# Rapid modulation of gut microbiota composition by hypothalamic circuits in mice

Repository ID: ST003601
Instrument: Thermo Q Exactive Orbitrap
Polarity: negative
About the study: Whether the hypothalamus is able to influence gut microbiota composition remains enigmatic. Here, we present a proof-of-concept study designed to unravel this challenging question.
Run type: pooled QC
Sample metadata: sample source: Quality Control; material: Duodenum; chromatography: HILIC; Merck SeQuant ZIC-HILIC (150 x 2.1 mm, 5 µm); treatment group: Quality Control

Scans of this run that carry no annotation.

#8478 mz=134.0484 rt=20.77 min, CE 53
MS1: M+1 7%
m/z (Th) | 56.0425 | 92.0263 | 107.0378 | 117.9215 | 134.0490
Abund | 11 | 30 | 42 | 13 | 100

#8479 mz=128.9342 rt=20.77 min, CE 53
m/z (Th) | 50.0557 | 78.9549 | 84.9440 | 91.9913
Abund | 19 | 25 | 100 | 62

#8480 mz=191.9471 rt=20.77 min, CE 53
m/z (Th) | 61.9883 | 91.9920 | 145.8634 | 145.9310 | 163.8745
Abund | 100 | 5 | 30 | 4 | 20

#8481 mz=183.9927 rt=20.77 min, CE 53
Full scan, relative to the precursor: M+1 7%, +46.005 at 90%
m/z (Th) | 57.9756 | 67.0081 | 68.9959 | 69.9993 | 91.9891 | 91.9937 | 110.9363 | 113.9902 | 117.0041
Abund | 54 | 11 | 100 | 49 | 16 | 16 | 12 | 26 | 13

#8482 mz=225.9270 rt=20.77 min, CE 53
m/z (Th) | 54.0537 | 61.9883 | 91.9894 | 105.1115 | 114.9688 | 170.0092 | 176.0454
Abund | 6 | 100 | 14 | 8 | 7 | 7 | 8

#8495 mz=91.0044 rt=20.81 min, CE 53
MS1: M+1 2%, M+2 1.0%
m/z (Th) | 51.0160 | 64.5724 | 77.9314 | 81.7935
Abund | 70 | 99 | 75 | 100

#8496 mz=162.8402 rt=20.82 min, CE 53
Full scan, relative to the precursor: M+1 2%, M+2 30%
m/z (Th) | 61.9884 | 86.0305 | 91.9897 | 130.1401 | 159.8860 | 162.8405
Abund | 3 | 1 | 1 | 1 | 1 | 100

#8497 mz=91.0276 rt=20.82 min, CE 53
m/z (Th) | 57.0153 | 61.9569 | 77.4429 | 79.3650
Abund | 78 | 83 | 84 | 100

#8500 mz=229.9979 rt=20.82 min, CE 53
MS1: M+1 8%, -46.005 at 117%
m/z (Th) | 68.9959 | 69.9993 | 87.8865 | 90.0402 | 112.9870 | 207.2271
Abund | 100 | 45 | 10 | 10 | 23 | 13

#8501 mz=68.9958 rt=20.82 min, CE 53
m/z (Th) | 69.0097
Abund | 100

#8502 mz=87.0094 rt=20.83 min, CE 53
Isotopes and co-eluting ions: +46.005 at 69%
m/z (Th) | 80.1417
Abund | 100

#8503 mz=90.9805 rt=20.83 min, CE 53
m/z (Th) | 74.3524 | 75.9832 | 86.7182
Abund | 95 | 100 | 100

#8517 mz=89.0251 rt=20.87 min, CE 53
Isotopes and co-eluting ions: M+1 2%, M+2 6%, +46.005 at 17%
m/z (Th) | 71.0140 | 76.0003 | 76.9588 | 87.0094 | 89.0252
Abund | 3 | 2 | 2 | 2 | 100

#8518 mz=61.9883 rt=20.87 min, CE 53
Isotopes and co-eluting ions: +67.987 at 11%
m/z (Th) | 61.9883
Abund | 100

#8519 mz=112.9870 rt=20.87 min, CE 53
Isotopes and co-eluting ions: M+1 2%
m/z (Th) | 68.9958 | 112.9873
Abund | 100 | 5

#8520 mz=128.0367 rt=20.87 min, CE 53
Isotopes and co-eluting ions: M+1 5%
m/z (Th) | 61.0336 | 65.9509 | 71.9279 | 91.9930 | 107.9188 | 128.0369
Abund | 6 | 5 | 5 | 9 | 6 | 100

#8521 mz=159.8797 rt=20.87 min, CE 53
m/z (Th) | 54.9360 | 61.9884 | 79.1029 | 85.0521 | 91.9878 | 91.9927 | 141.8695 | 159.8797
Abund | 12 | 31 | 13 | 14 | 20 | 25 | 87 | 100

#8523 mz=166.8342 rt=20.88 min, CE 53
m/z (Th) | 50.1487 | 52.4114 | 53.7037 | 59.2458 | 62.5582 | 68.9959 | 72.2425 | 75.4453 | 90.2137 | 95.5547 | 130.9750 | 166.8350
Abund | 40 | 37 | 39 | 34 | 48 | 43 | 38 | 37 | 41 | 39 | 40 | 100

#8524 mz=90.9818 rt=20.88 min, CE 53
m/z (Th) | 57.1724 | 63.8120 | 66.0216
Abund | 100 | 92 | 89

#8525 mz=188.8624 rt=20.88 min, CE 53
m/z (Th) | 61.9883 | 72.0547 | 91.9925 | 117.1067 | 141.8380 | 160.8808
Abund | 100 | 19 | 24 | 26 | 19 | 38

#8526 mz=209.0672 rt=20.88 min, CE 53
m/z (Th) | 61.9883 | 91.9918 | 105.1098 | 159.9449
Abund | 100 | 29 | 13 | 16

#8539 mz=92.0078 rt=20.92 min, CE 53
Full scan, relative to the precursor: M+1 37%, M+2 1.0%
m/z (Th) | 50.0674 | 50.2026 | 56.3057 | 59.2998 | 60.3734 | 62.8279 | 63.2291 | 66.2414 | 71.9324 | 78.1865 | 87.6985
Abund | 74 | 88 | 78 | 76 | 77 | 74 | 86 | 96 | 95 | 82 | 100

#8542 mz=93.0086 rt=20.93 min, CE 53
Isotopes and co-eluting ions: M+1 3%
m/z (Th) | 55.1057 | 55.4529 | 76.0008 | 86.7005
Abund | 76 | 70 | 100 | 77

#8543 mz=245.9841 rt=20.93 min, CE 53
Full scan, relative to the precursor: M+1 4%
m/z (Th) | 61.9884 | 67.0652 | 139.1629 | 241.7880
Abund | 100 | 3 | 3 | 3

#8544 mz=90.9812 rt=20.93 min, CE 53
m/z (Th) | 86.1971
Abund | 100

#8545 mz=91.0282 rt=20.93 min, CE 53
m/z (Th) | 50.9880 | 70.9967 | 71.2383 | 89.2233
Abund | 97 | 100 | 92 | 93

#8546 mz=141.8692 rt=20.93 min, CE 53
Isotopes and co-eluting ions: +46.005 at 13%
m/z (Th) | 61.8446 | 81.6292 | 84.8435 | 123.8422
Abund | 100 | 87 | 89 | 83

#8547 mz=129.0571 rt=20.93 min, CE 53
m/z (Th) | 84.9439 | 118.1060 | 121.1560
Abund | 100 | 22 | 25

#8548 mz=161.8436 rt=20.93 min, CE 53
m/z (Th) | 50.1963 | 56.2443 | 57.2521 | 58.5191 | 60.0747 | 64.3258 | 70.3494 | 75.4584 | 76.4746 | 112.2371 | 143.8668
Abund | 19 | 22 | 25 | 19 | 20 | 19 | 22 | 20 | 19 | 20 | 100

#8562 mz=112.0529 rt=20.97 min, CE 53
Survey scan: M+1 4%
m/z (Th) | 57.8670 | 58.6633 | 63.4264 | 70.5970 | 75.7651 | 85.2140 | 85.2194 | 91.9910 | 112.0530
Abund | 5 | 5 | 5 | 5 | 5 | 5 | 5 | 7 | 100

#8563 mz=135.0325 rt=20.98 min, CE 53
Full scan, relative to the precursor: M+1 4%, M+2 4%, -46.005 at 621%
m/z (Th) | 65.0145 | 66.0098 | 81.0417 | 89.0251 | 91.9892 | 92.0262 | 127.1439 | 135.0326
Abund | 49 | 14 | 8 | 23 | 8 | 100 | 7 | 77

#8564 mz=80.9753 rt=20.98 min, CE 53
m/z (Th) | 51.5832 | 55.6774 | 63.1890 | 63.4873 | 76.3968
Abund | 85 | 82 | 96 | 87 | 100

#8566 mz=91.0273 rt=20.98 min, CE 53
m/z (Th) | 51.0096 | 56.6258 | 58.5443 | 65.9065 | 69.7134
Abund | 87 | 90 | 81 | 100 | 90

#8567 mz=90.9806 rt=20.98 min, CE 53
m/z (Th) | 79.7690 | 80.4575 | 87.2499
Abund | 99 | 95 | 100

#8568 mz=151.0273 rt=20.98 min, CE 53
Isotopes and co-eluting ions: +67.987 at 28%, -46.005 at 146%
m/z (Th) | 50.3248 | 50.5199 | 52.0450 | 55.4302 | 57.3865 | 108.0215 | 144.3023 | 151.0276
Abund | 35 | 33 | 36 | 33 | 39 | 81 | 38 | 100

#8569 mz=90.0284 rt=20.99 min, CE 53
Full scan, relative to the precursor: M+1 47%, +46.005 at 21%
m/z (Th) | 57.0185 | 57.8842 | 90.0282
Abund | 38 | 43 | 100

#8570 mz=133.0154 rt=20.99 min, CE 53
m/z (Th) | 56.9385 | 61.8913 | 68.9960 | 71.9156 | 91.9900 | 112.1112 | 115.0053
Abund | 34 | 29 | 100 | 31 | 47 | 43 | 69

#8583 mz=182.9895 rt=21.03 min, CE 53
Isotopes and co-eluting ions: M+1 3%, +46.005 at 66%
m/z (Th) | 68.9959 | 112.9871
Abund | 100 | 24

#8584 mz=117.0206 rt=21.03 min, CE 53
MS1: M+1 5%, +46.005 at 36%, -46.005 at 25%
m/z (Th) | 73.0297 | 87.0969 | 99.9268 | 104.1163 | 117.0209
Abund | 100 | 8 | 11 | 7 | 20

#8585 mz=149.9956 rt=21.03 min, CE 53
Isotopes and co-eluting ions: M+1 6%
m/z (Th) | 73.4823 | 79.1241 | 79.8069 | 82.4017 | 94.0733 | 113.8335 | 121.5972 | 122.4565 | 122.5276 | 126.9048 | 148.0741
Abund | 68 | 78 | 76 | 73 | 79 | 100 | 79 | 83 | 78 | 78 | 76

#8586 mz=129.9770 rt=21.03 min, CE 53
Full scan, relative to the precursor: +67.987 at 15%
m/z (Th) | 61.9884 | 76.9007 | 76.9619 | 110.1505
Abund | 100 | 4 | 5 | 4

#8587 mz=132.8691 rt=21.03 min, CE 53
m/z (Th) | 68.9958 | 71.0140 | 91.9896 | 97.1034 | 115.0051 | 132.8698
Abund | 68 | 16 | 27 | 13 | 28 | 100

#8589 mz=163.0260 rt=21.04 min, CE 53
m/z (Th) | 61.9883 | 91.9928 | 142.9634
Abund | 100 | 58 | 34

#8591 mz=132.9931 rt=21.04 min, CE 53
m/z (Th) | 65.8932 | 68.9958 | 78.9807 | 91.9894
Abund | 19 | 100 | 18 | 23

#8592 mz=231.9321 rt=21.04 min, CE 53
m/z (Th) | 61.9885 | 91.9888 | 91.9938 | 114.1084
Abund | 100 | 36 | 23 | 19

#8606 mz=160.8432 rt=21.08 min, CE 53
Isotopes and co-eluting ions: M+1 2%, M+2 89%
m/z (Th) | 79.6172 | 87.4417 | 91.9925 | 97.3153 | 131.6259 | 133.2056 | 152.4451 | 160.8434
Abund | 1 | 2 | 3 | 1 | 1 | 2 | 1 | 100

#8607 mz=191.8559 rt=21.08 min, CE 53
m/z (Th) | 61.9883 | 145.8638 | 163.8742 | 191.8574
Abund | 100 | 42 | 22 | 6

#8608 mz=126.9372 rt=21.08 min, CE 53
m/z (Th) | 56.9785 | 82.1037 | 82.9467
Abund | 12 | 12 | 100

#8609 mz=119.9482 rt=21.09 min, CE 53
m/z (Th) | 58.3807 | 61.9884 | 71.3634 | 76.8706 | 80.8154 | 81.8592
Abund | 5 | 100 | 5 | 5 | 5 | 5

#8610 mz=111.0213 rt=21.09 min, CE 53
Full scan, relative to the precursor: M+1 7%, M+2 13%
m/z (Th) | 61.4181 | 72.3275 | 78.6786 | 111.0216
Abund | 26 | 30 | 26 | 100

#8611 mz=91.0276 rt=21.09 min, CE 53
m/z (Th) | 68.0556 | 70.3719
Abund | 100 | 99

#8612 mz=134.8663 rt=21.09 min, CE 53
m/z (Th) | 65.0146 | 66.0099 | 89.0253 | 91.9896 | 92.0262 | 134.8668
Abund | 60 | 24 | 30 | 12 | 100 | 64

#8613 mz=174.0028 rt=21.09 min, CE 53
m/z (Th) | 61.9884 | 91.9530 | 91.9920 | 99.9065 | 153.1205
Abund | 100 | 11 | 12 | 10 | 10

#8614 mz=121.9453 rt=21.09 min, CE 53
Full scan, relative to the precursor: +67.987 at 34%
m/z (Th) | 61.9883 | 63.0938 | 66.0352 | 73.0448 | 94.0310
Abund | 100 | 12 | 13 | 11 | 18

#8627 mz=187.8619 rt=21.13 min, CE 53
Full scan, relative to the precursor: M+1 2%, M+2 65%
m/z (Th) | 61.9883 | 141.8694 | 159.8801 | 187.8618
Abund | 100 | 64 | 43 | 6

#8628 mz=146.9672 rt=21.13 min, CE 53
m/z (Th) | 61.9883
Abund | 100

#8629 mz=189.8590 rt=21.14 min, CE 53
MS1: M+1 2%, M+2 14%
m/z (Th) | 61.9884 | 91.9916 | 143.8665 | 161.8771 | 189.8587
Abund | 100 | 2 | 67 | 50 | 7

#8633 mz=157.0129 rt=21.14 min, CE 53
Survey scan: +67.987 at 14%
m/z (Th) | 50.9491 | 54.7192 | 57.8574 | 61.0845 | 89.0253
Abund | 30 | 28 | 31 | 32 | 100

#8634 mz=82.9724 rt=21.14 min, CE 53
m/z (Th) | 54.9905 | 56.0672 | 69.9710
Abund | 93 | 96 | 100

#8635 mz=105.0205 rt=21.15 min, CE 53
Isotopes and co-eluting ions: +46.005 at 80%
m/z (Th) | 50.9850 | 59.0138 | 66.6184 | 84.3380 | 91.9919
Abund | 13 | 100 | 11 | 13 | 16

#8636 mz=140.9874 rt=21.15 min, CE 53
m/z (Th) | 63.2076 | 83.0374 | 87.0254
Abund | 82 | 88 | 100

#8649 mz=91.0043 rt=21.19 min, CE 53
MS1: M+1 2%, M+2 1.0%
m/z (Th) | 51.4186 | 52.3700 | 55.4370
Abund | 90 | 100 | 92

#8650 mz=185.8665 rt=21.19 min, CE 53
m/z (Th) | 57.9757 | 61.9884 | 139.8740 | 141.9384 | 157.8850
Abund | 28 | 100 | 68 | 12 | 32

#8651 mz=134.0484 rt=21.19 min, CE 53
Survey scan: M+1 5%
m/z (Th) | 55.3582 | 58.3429 | 60.4597 | 60.9199 | 107.0377 | 109.1578 | 122.5712 | 134.0489
Abund | 14 | 15 | 16 | 13 | 55 | 19 | 18 | 100

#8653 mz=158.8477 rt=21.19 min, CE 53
m/z (Th) | 91.9925 | 106.0445 | 153.9145 | 154.9364 | 156.0402 | 158.8479
Abund | 42 | 30 | 33 | 34 | 40 | 100

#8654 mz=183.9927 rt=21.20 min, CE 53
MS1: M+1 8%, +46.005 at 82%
m/z (Th) | 56.0270 | 57.9756 | 61.9883 | 68.9958 | 69.9993 | 78.0556 | 91.9897 | 97.1160 | 113.9903
Abund | 8 | 29 | 9 | 100 | 31 | 8 | 11 | 10 | 15

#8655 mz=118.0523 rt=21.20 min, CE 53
m/z (Th) | 56.9177 | 60.5383 | 72.0096 | 74.0253 | 75.8363 | 81.7594 | 109.6149
Abund | 52 | 41 | 45 | 100 | 47 | 47 | 44

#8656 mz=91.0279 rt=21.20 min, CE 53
m/z (Th) | 68.0834 | 82.6249 | 91.0292
Abund | 74 | 83 | 100

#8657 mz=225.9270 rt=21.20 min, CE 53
m/z (Th) | 52.0284 | 59.8877 | 61.9883 | 78.6034 | 138.1875
Abund | 11 | 11 | 100 | 11 | 11

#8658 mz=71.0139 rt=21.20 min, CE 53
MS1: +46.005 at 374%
m/z (Th) | 57.8557 | 71.0140
Abund | 11 | 100

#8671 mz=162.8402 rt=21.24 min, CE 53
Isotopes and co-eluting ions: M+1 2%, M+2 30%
m/z (Th) | 59.0790 | 61.9883 | 134.1335 | 159.1832 | 162.8404
Abund | 2 | 8 | 2 | 2 | 100

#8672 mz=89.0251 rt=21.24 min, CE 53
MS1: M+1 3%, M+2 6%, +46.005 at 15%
m/z (Th) | 55.0666 | 59.4152 | 68.7031 | 71.0138 | 84.6971 | 89.0251
Abund | 1 | 1 | 1 | 3 | 1 | 100

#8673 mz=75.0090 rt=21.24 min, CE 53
m/z (Th) | 59.2266 | 75.0091
Abund | 9 | 100

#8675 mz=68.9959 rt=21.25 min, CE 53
m/z (Th) | 52.6692 | 56.3550
Abund | 100 | 85

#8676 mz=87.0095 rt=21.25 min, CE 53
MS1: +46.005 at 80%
m/z (Th) | 54.4141 | 54.9669 | 60.4273 | 87.0093
Abund | 56 | 66 | 54 | 100

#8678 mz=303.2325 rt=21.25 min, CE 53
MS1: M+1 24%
m/z (Th) | 52.9701 | 54.2100 | 64.1523 | 65.6598 | 78.6062 | 91.9907 | 109.7918 | 125.0372 | 191.3171 | 239.3806
Abund | 19 | 22 | 20 | 19 | 24 | 100 | 22 | 36 | 24 | 24

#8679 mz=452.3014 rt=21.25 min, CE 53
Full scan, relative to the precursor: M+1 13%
m/z (Th) | 71.9249 | 234.9600 | 269.8123 | 310.3131
Abund | 88 | 100 | 98 | 95

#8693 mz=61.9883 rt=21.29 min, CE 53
m/z (Th) | 61.9883
Abund | 100

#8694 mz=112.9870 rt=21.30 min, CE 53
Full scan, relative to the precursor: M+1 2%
m/z (Th) | 68.9958 | 112.9870
Abund | 100 | 4

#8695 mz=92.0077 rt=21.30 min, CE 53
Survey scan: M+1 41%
m/z (Th) | 50.9791 | 51.9309 | 58.8973 | 58.9784 | 60.0214 | 61.0320 | 61.8985 | 66.0922 | 72.0808 | 81.0950 | 81.1158 | 84.0703 | 85.0392 | 90.0669
Abund | 72 | 70 | 69 | 81 | 85 | 68 | 77 | 85 | 76 | 74 | 76 | 92 | 87 | 100

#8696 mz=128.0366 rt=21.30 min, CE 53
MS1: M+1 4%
m/z (Th) | 54.8720 | 71.2486 | 84.2527 | 91.9905 | 94.5688 | 100.4982 | 111.4740 | 124.6692 | 128.0368
Abund | 6 | 7 | 7 | 8 | 6 | 7 | 6 | 7 | 100

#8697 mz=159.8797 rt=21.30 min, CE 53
m/z (Th) | 61.0161 | 61.0803 | 61.9882 | 97.9951 | 129.9419 | 141.8693 | 159.8801
Abund | 12 | 12 | 63 | 16 | 14 | 100 | 79

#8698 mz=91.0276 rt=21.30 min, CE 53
m/z (Th) | 53.0063 | 56.6735 | 66.9732 | 71.1358 | 78.0013 | 83.2540 | 84.6773
Abund | 97 | 90 | 92 | 82 | 91 | 99 | 100

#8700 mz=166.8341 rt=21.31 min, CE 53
m/z (Th) | 56.4016 | 63.6986 | 86.1941 | 105.6684 | 106.0060 | 111.6636 | 142.3052 | 166.8338
Abund | 48 | 55 | 74 | 61 | 59 | 59 | 62 | 100

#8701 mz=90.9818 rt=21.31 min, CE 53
m/z (Th) | 74.2094 | 88.9979
Abund | 91 | 100

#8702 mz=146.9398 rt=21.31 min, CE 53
m/z (Th) | 61.9883
Abund | 100

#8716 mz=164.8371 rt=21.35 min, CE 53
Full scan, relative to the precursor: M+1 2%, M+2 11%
m/z (Th) | 78.9595 | 96.0318 | 140.0789 | 164.8373
Abund | 10 | 6 | 5 | 100

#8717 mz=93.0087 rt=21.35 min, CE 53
m/z (Th) | 51.4474 | 62.6075 | 74.1831 | 81.0492 | 83.7619
Abund | 84 | 94 | 80 | 100 | 91

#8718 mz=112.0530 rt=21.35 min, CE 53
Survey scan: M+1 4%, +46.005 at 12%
m/z (Th) | 56.0106 | 85.0481 | 86.9374 | 91.9919 | 110.0729 | 112.0530
Abund | 6 | 8 | 6 | 18 | 9 | 100

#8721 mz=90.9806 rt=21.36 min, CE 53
m/z (Th) | 51.1258 | 53.4210 | 63.1155 | 65.5948 | 78.2720 | 82.0206 | 83.0149
Abund | 81 | 81 | 74 | 100 | 88 | 87 | 82

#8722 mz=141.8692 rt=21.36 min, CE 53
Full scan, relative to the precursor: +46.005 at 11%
m/z (Th) | 53.8185 | 53.8414 | 57.2789 | 57.2818 | 94.5758 | 102.8526 | 106.8004
Abund | 77 | 90 | 100 | 100 | 93 | 96 | 94
